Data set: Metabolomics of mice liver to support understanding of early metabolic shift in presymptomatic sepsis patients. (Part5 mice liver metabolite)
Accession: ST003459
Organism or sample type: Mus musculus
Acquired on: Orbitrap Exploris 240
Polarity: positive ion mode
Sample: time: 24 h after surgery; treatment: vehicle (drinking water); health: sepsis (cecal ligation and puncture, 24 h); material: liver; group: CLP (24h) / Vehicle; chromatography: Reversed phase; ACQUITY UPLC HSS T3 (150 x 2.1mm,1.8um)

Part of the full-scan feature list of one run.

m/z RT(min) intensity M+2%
190.077 8.43 1.0e5 -
199.126 8.43 8.7e4 -
183.102 8.44 4.8e5 -
205.159 8.44 4.3e5 -
256.191 8.44 3.8e5 -
165.091 8.44 2.6e5 -
135.080 8.44 2.3e5 -
217.068 8.44 1.1e5 -
125.032 8.44 7.7e4 -
296.899 8.44 7.3e4 -
310.201 8.45 6.9e5 -
368.301 8.45 4.2e5 -
198.185 8.45 2.1e5 -
265.180 8.45 2.1e5 -
227.128 8.45 1.1e5 -
211.206 8.45 1.0e5 -
654.259 8.45 9.9e4 -
280.162 8.46 1.1e5 -
301.249 8.47 6.2e5 -
289.194 8.47 2.6e5 -
197.081 8.47 2.4e5 -
298.877 8.47 1.2e5 -
269.248 8.47 1.1e5 -
450.771 8.47 8.0e4 -
331.188 8.48 8.1e5 -
165.055 8.48 3.8e5 -
253.143 8.48 2.9e5 -
200.173 8.48 1.5e5 -
163.148 8.48 8.2e4 -
382.301 8.48 7.7e4 -
365.278 8.49 7.3e5 -
240.232 8.49 3.6e5 -
293.174 8.49 1.7e5 -
90.091 8.49 1.3e5 -
129.052 8.49 1.0e5 -
117.091 8.49 9.2e4 -
186.185 8.51 2.7e5 -
565.567 8.51 1.0e5 -
225.148 8.51 1.0e5 -
193.159 8.51 9.8e4 -
548.504 8.51 8.2e4 -
280.248 8.52 8.4e5 -
263.222 8.52 5.4e5 -
294.206 8.52 3.9e5 -
315.135 8.52 2.8e5 -
279.195 8.52 1.2e5 -
215.164 8.52 9.0e4 -
427.267 8.52 9.0e4 -
282.279 8.52 8.4e4 -
188.128 8.52 7.9e4 -
238.144 8.53 6.1e5 -
320.243 8.53 3.7e5 -
103.075 8.53 9.4e4 -
309.242 8.53 8.6e4 -
139.112 8.53 7.7e4 -
230.211 8.54 3.9e5 -
367.245 8.54 1.7e5 -
313.237 8.54 1.5e5 -
327.253 8.54 1.2e5 -
172.153 8.54 1.2e5 -
704.009 8.54 1.1e5 -
175.090 8.54 1.0e5 -
521.327 8.55 9.3e4 -
91.054 8.55 9.2e4 -
281.173 8.55 8.7e4 -
517.779 8.55 7.3e4 -
253.214 8.56 2.5e5 -
594.396 8.56 2.0e5 -
382.295 8.56 1.6e5 -
200.128 8.56 8.0e4 -
193.122 8.56 7.1e4 -
703.508 8.57 1.3e5 -
581.356 8.57 1.1e5 -
559.343 8.58 1.4e5 -
288.253 8.58 8.5e4 -
134.959 8.58 8.1e4 -
290.926 8.58 7.0e4 -
537.330 8.59 1.3e5 -
252.997 8.59 9.4e4 -
151.112 8.59 9.0e4 -
256.300 8.60 8.8e5 -
239.200 8.60 9.8e4 -
193.143 8.60 9.4e4 -
99.044 8.60 9.0e4 -
378.813 8.62 1.1e5 -
113.096 8.62 8.2e4 -
275.258 8.62 7.8e4 -
207.174 8.64 1.4e5 -
279.195 8.64 1.1e5 -
294.920 8.65 5.1e5 -
507.794 8.65 4.2e5 -
167.091 8.65 2.3e5 -
149.961 8.65 1.9e5 -
247.167 8.65 1.5e5 -
263.889 8.65 1.0e5 -
415.211 8.65 9.4e4 -
341.305 8.65 9.4e4 -
189.978 8.65 9.2e4 -
543.340 8.65 7.9e4 -
255.123 8.66 1.5e5 -
337.246 8.66 1.5e5 -
213.160 8.66 7.8e4 -
267.157 8.67 8.2e5 -
189.112 8.67 7.4e5 -
129.055 8.67 6.7e5 -
87.044 8.67 6.0e5 -
101.060 8.67 3.2e5 -
316.321 8.67 2.3e5 -
233.190 8.67 1.2e5 -
548.504 8.67 1.1e5 -
281.138 8.67 1.0e5 -
255.158 8.67 8.6e4 -
499.314 8.67 7.6e4 -
98.079 8.67 7.4e4 -
491.423 8.68 1.3e5 -
298.208 8.68 9.7e4 -
297.243 8.69 5.1e5 -
337.235 8.69 4.7e5 -
382.295 8.69 4.7e5 -
332.279 8.69 4.7e5 -
279.232 8.69 4.5e5 -
315.253 8.69 3.5e5 -
683.293 8.69 1.7e5 -
88.112 8.69 1.1e5 -
427.267 8.69 7.8e4 -
135.117 8.69 7.4e4 -
315.264 8.70 7.7e5 -
181.159 8.70 2.0e5 -
163.148 8.70 1.4e5 -
444.807 8.70 1.0e5 -
87.078 8.71 2.3e5 -
221.190 8.71 1.2e5 -
127.112 8.71 9.1e4 -
183.138 8.71 7.4e4 -
341.305 8.71 7.2e4 -
99.080 8.71 7.0e4 -
425.774 8.73 1.0e5 -
565.354 8.73 8.2e4 -
288.922 8.74 1.5e5 -
413.266 8.74 1.2e5 -
330.300 8.74 1.0e5 -
72.044 8.74 9.7e4 -
347.126 8.74 7.5e4 -
219.174 8.75 3.8e5 -
186.185 8.75 2.0e5 -
288.253 8.75 2.0e5 -
476.307 8.75 9.2e4 -
123.055 8.75 7.9e4 -
279.204 8.76 3.5e5 -
163.075 8.76 2.9e5 -
476.452 8.76 1.1e5 -
99.044 8.76 7.2e4 -
212.201 8.77 5.1e5 -
98.984 8.77 3.0e5 -
211.109 8.77 2.8e5 -
193.122 8.77 1.8e5 -
332.292 8.77 1.8e5 -
155.047 8.77 1.4e5 -
177.127 8.78 2.8e5 -
553.408 8.78 1.6e5 -
678.338 8.78 1.5e5 -
175.112 8.78 1.3e5 -
269.211 8.79 2.0e5 -
603.213 8.79 2.0e5 -
681.996 8.79 1.8e5 -
447.346 8.79 1.6e5 -
176.120 8.79 1.5e5 -
299.258 8.79 1.3e5 -
227.128 8.79 1.1e5 -
376.293 8.80 9.2e5 -
863.586 8.80 7.3e5 -
474.354 8.80 5.5e5 -
581.232 8.80 5.0e5 -
868.657 8.80 4.7e5 -
513.244 8.80 4.6e5 -
94.180 8.80 3.8e5 -
503.289 8.80 3.6e5 -
613.169 8.80 3.5e5 -
241.216 8.80 2.5e5 -
394.303 8.80 2.4e5 -
313.274 8.80 2.0e5 -
432.280 8.80 1.9e5 -
116.071 8.80 1.9e5 -
146.974 8.80 1.4e5 -
173.117 8.80 1.3e5 -
296.899 8.80 1.2e5 -
275.258 8.80 1.1e5 -
879.549 8.81 7.0e5 -
91.738 8.81 6.5e5 -
93.628 8.81 4.9e5 -
412.336 8.81 3.9e5 -
413.320 8.81 3.7e5 -
93.853 8.81 3.4e5 -
497.272 8.81 3.2e5 -
271.238 8.81 2.9e5 -
431.319 8.81 2.0e5 -
177.993 8.81 2.0e5 -
322.952 8.81 1.7e5 -
333.300 8.81 1.5e5 -
425.363 8.81 1.4e5 -
